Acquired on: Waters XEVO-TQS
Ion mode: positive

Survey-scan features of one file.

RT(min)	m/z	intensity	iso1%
5.80	181.047	9.8e6	-
5.85	180.727	9.4e6	-
5.91	180.983	9.9e6	-
5.91	555.152	7.9e6	-
6.01	180.919	9.8e6	-
6.17	388.336	8.4e6	-
6.33	118.369	1.3e7	-
6.33	606.360	8.8e6	-
6.43	628.315	8.0e6	-
6.70	709.541	8.3e6	-
6.80	518.218	8.4e6	-
7.07	606.424	8.1e6	-
7.28	583.957	8.0e6	-
7.33	518.346	7.9e6	-
7.38	474.306	1.0e7	-
7.38	606.168	8.8e6	-
7.38	518.282	8.7e6	-
7.43	540.174	9.3e6	-
7.59	303.644	8.1e6	-
7.70	665.696	9.9e6	-
7.80	606.488	8.4e6	-
7.91	628.187	8.7e6	-
8.01	562.386	9.1e6	-
8.23	118.049	2.0e7	-
8.23	445.693	7.9e6	-
8.28	117.985	2.0e7	-
8.33	118.305	1.7e7	-
8.38	118.113	2.1e7	-
8.38	118.177	2.0e7	-
8.38	117.921	1.9e7	-
8.44	118.241	1.9e7	-
8.44	117.857	1.8e7	-
8.44	117.793	1.4e7	-
8.44	117.729	1.3e7	-
8.44	490.565	1.1e7	-
8.54	534.733	8.0e6	-
8.60	150.060	2.4e7	-
8.60	149.676	1.6e7	-
8.60	753.770	1.1e7	-
8.60	534.669	9.9e6	-
8.65	622.682	1.1e7	-
8.65	797.935	1.0e7	-
8.65	446.525	9.2e6	-
8.65	533.645	9.2e6	-
8.65	797.871	8.9e6	-
8.65	797.807	8.4e6	-
8.65	754.602	8.3e6	-
8.65	667.104	8.3e6	-
8.65	753.706	8.1e6	-
8.65	608.024	8.0e6	-
8.65	564.178	7.8e6	-
8.70	401.779	8.7e6	-
8.70	622.875	8.6e6	-
8.70	578.836	7.8e6	-
8.75	798.063	1.3e7	-
8.75	446.461	1.2e7	-
8.75	117.665	9.7e6	-
8.75	754.538	9.4e6	-
8.75	621.658	8.6e6	-
8.75	666.848	7.9e6	-
8.81	150.125	3.4e7	-
8.81	150.189	3.0e7	-
8.81	149.932	2.8e7	-
8.81	149.996	2.6e7	-
8.81	149.804	2.6e7	-
8.81	150.317	2.5e7	-
8.81	149.740	2.4e7	-
8.81	150.253	2.3e7	-
8.81	150.381	1.9e7	-
8.81	149.612	1.1e7	-
8.81	754.474	1.0e7	-
8.81	666.976	8.3e6	-
8.86	578.644	1.0e7	-
8.95	427.769	1.7e7	-
9.00	149.868	2.3e7	-
9.00	427.833	1.8e7	-
9.00	428.089	1.8e7	-
9.00	428.153	1.6e7	-
9.00	534.605	1.2e7	-
9.00	150.445	1.1e7	-
9.00	428.345	1.0e7	-
9.11	490.629	8.9e6	-
9.30	684.002	1.8e7	-
9.30	683.874	1.6e7	-
9.30	683.682	1.6e7	-
9.30	683.554	1.5e7	-
9.30	684.579	1.4e7	-
9.30	684.322	1.4e7	-
9.30	684.258	1.4e7	-
9.30	685.091	1.2e7	-
9.30	685.155	1.1e7	-
9.30	685.795	1.1e7	-
9.30	684.450	1.1e7	-
9.30	685.667	9.8e6	-
9.30	686.115	9.3e6	-
9.30	685.411	9.2e6	-
9.30	686.179	8.7e6	-
9.30	685.603	8.5e6	-
9.30	686.243	7.8e6	-
9.36	684.130	1.8e7	-
